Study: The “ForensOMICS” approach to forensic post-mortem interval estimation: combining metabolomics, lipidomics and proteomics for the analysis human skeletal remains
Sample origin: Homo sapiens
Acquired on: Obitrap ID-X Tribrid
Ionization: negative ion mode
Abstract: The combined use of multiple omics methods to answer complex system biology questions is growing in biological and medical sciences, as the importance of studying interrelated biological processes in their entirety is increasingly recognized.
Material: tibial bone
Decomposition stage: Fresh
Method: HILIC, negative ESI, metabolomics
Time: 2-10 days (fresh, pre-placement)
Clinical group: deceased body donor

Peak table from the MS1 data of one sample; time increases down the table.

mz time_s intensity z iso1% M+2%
791.605 626 1.9e5 1 55 32
912.603 626 1.8e5 1 77 42
937.626 626 1.7e5 1 76 43
865.587 626 1.6e5 1 74 40
956.648 626 1.0e5 1 43 -
756.670 626 9.6e4 1 45 -
692.618 626 7.6e4 1 34 -
959.867 626 7.2e4 - - -
1045.702 626 6.4e4 1 55 -
1061.827 626 6.2e4 - - -
1119.882 626 4.8e4 1 95 87
724.644 626 4.6e4 - - -
735.543 626 4.3e4 - - -
834.655 627 1.2e5 1 45 -
760.613 627 8.6e4 1 44 -
942.809 627 6.0e4 1 66 -
997.683 627 4.8e4 - - -
747.598 627 4.3e4 - - -
694.408 627 4.2e4 - - -
883.599 627 3.9e4 - - -
1048.844 627 3.8e4 - - -
824.591 627 7.4e4 - - -
689.486 627 6.0e4 - - -
699.840 627 5.9e4 - - -
849.631 627 3.7e4 - - -
1021.824 628 1.8e5 - - -
648.625 628 1.6e5 1 57 -
733.644 628 1.4e5 1 49 -
788.641 628 7.5e4 - - -
1044.700 628 7.1e4 - - -
895.579 628 6.4e4 1 81 -
777.589 628 6.0e4 1 73 -
730.551 628 5.6e4 - - -
707.610 628 3.9e4 1 43 -
1047.839 628 4.2e4 - - -
830.608 628 4.0e4 1 60 -
752.591 628 3.7e4 1 68 -
995.808 629 5.8e4 1 61 -
1022.828 631 1.4e5 1 34 -
973.661 631 5.8e4 - - -
